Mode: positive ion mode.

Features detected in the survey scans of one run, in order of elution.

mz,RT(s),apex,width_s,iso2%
805.385,206,6.0e3,2,-
805.184,206,5.2e3,2,-
805.585,207,4.9e3,3,-
804.989,207,2.8e3,2,-
805.798,207,5.6e3,3,-
219.899,207,2.6e3,5,-
545.643,208,2.7e3,2,-
776.001,208,5.7e3,2,-
993.436,208,2.7e3,2,-
678.688,208,8.2e3,4,-
723.935,209,1.8e4,3,-
904.494,209,1.3e4,4,-
835.308,209,1.0e4,3,-
904.661,209,9.2e3,4,-
724.066,209,9.0e3,3,-
229.142,209,5.0e3,4,-
986.719,209,4.9e3,3,-
274.968,209,3.0e3,2,-
986.988,209,2.8e3,3,-
835.149,209,1.8e4,3,-
775.715,209,1.2e4,3,-
775.854,209,5.7e3,3,-
904.826,209,4.6e3,4,-
724.203,209,4.4e3,3,-
778.137,209,2.7e3,4,-
304.247,209,1.1e4,2,-
229.139,209,5.6e3,4,-
678.814,209,4.9e3,3,-
359.104,210,6.7e3,3,-
692.333,210,2.8e3,2,-
808.795,210,2.7e3,2,-
331.210,210,1.0e4,4,-
98.984,211,5.0e3,3,-
318.879,211,1.2e4,2,-
231.910,211,8.0e3,4,-
101.950,211,6.5e3,2,-
361.868,211,2.8e3,3,-
185.022,211,7.8e3,30,-
158.961,211,6.5e3,140,-
183.079,211,3.2e3,2,-
645.842,211,3.0e3,3,-
646.094,212,3.9e3,2,-
274.965,212,3.0e3,12,-
156.041,212,4.9e3,173,-
282.903,212,4.1e3,4,-
520.249,212,3.7e3,3,-
776.151,212,2.7e3,3,-
245.917,212,2.4e3,9,-
872.999,212,2.4e3,2,-
249.918,213,2.4e3,107,-
881.338,213,2.9e3,4,-
883.395,213,2.7e3,1,-
272.936,213,9.7e3,3,-
712.049,214,1.0e4,2,-
678.774,214,1.3e4,2,-
678.571,214,1.3e4,2,-
847.961,214,1.1e4,2,-
848.214,214,1.1e4,2,-
678.975,214,8.3e3,2,-
678.370,214,7.5e3,2,-
847.711,214,6.2e3,2,-
679.174,214,4.7e3,2,-
686.161,214,3.8e3,2,-
648.767,214,3.7e3,2,-
686.364,214,3.7e3,2,-
686.563,214,3.0e3,3,-
857.449,214,2.9e3,2,-
848.458,214,6.4e3,3,-
857.700,214,3.2e3,2,-
171.992,214,4.1e3,107,-
779.402,214,2.9e3,2,-
689.876,214,2.7e3,4,-
203.034,215,2.5e3,22,-
209.202,215,2.8e3,3,-
188.917,215,2.5e3,21,-
695.880,216,5.7e3,2,-
282.903,216,4.0e3,3,-
774.894,216,3.1e3,2,-
970.426,216,2.8e3,3,-
706.872,216,2.4e3,2,-
239.966,216,1.1e4,25,-
272.933,216,1.0e4,21,-
607.552,217,1.7e4,2,-
607.301,217,1.2e4,3,-
809.399,217,8.1e3,3,-
236.168,217,6.5e3,4,-
933.059,217,3.0e3,2,-
149.059,217,1.9e4,2,-
217.104,217,1.0e4,3,-
295.049,217,6.3e3,2,-
199.130,217,6.3e3,2,-
617.037,217,4.8e3,3,-
616.786,217,3.4e3,2,-
236.999,218,3.4e3,40,-
524.851,218,4.8e3,3,-
525.452,218,3.7e3,3,-
881.735,218,2.6e3,2,-
656.060,218,1.3e4,3,-
655.809,218,8.2e3,3,-
525.052,218,8.0e3,3,-
525.250,218,6.1e3,3,-
874.075,218,4.9e3,2,-
665.548,218,2.8e3,2,-
868.754,218,2.8e3,3,-
652.317,218,2.7e3,2,-
517.461,218,2.5e3,2,-
271.920,218,2.4e3,2,-
312.150,219,3.1e3,2,-
736.394,219,2.8e3,2,-
732.552,219,2.4e3,9,-
331.206,219,6.8e3,3,-
61.008,219,3.8e3,82,-
922.305,219,3.7e3,3,-
922.511,219,2.5e3,2,-
768.422,219,7.0e3,3,-
921.903,219,6.9e3,2,-
768.254,219,6.1e3,3,-
922.103,219,5.6e3,3,-
921.704,219,5.2e3,3,-
768.756,219,4.7e3,3,-
234.203,219,3.7e3,3,-
768.089,219,2.5e3,3,-
219.896,220,3.6e3,10,-
219.899,220,3.2e3,3,-
991.377,220,3.1e3,3,-
260.925,220,3.0e3,27,-
753.471,220,2.4e3,2,-
703.577,221,3.3e3,8,-
764.240,221,2.4e3,2,-
885.083,221,1.8e4,2,-
737.734,221,1.7e4,2,-
885.279,221,9.6e3,2,-
737.066,221,9.2e3,2,-
892.268,221,6.2e3,2,-
892.470,221,5.3e3,2,-
743.558,221,5.0e3,2,-
892.074,221,4.8e3,2,-
218.151,221,4.4e3,16,-
917.090,221,3.7e3,3,-
764.412,221,3.2e3,3,-
917.291,221,3.2e3,2,-
889.275,221,2.6e3,2,-
884.279,221,9.4e3,2,-
892.672,221,3.2e3,2,-
741.070,221,3.0e3,2,-
743.391,221,2.9e3,3,-
342.080,221,2.5e3,2,-
56.966,222,2.6e3,106,-
889.070,222,2.6e3,3,-
726.645,222,5.2e3,2,-
968.527,222,2.6e3,3,-
167.551,222,2.5e3,3,-
81.521,223,1.1e4,85,-
231.907,223,6.0e3,8,-
124.086,223,4.6e3,29,-
726.395,223,3.8e3,3,-
245.914,223,2.5e3,11,-
219.899,225,3.2e3,2,-
716.354,225,2.5e3,2,-
337.228,225,6.9e3,2,-
740.031,225,2.6e3,2,-
764.415,225,2.4e3,2,-
264.121,226,6.0e3,3,-
328.082,226,4.7e3,2,-
867.974,226,2.7e3,3,-
326.084,226,1.5e4,2,-
694.317,226,7.5e3,2,-
918.886,226,7.3e3,2,-
907.894,226,4.6e3,2,-
926.277,226,4.5e3,3,-
756.749,226,4.3e3,2,-
861.453,226,4.2e3,3,-
747.812,226,4.0e3,3,-
908.093,226,3.9e3,2,-
907.691,226,3.8e3,2,-
756.915,226,3.8e3,3,-
773.161,226,3.7e3,2,-
880.885,226,2.8e3,2,-
908.297,226,2.5e3,2,-
921.880,226,2.0e4,2,-
853.460,226,1.8e4,2,-
921.482,226,1.7e4,2,-
853.659,226,1.6e4,2,-
768.072,226,1.5e4,3,-
853.259,226,1.5e4,2,-
922.084,226,1.4e4,2,-
768.572,226,1.3e4,3,-
893.243,226,1.2e4,3,-
892.993,226,1.1e4,3,-
853.862,226,1.1e4,2,-
918.489,226,9.8e3,2,-
946.504,226,9.4e3,2,-
788.922,226,9.3e3,2,-
918.689,226,9.3e3,2,-
946.701,226,9.2e3,3,-
922.284,226,8.3e3,2,-
765.576,226,8.2e3,2,-
946.301,226,8.0e3,2,-
658.633,226,7.4e3,2,-
934.009,226,7.3e3,3,-
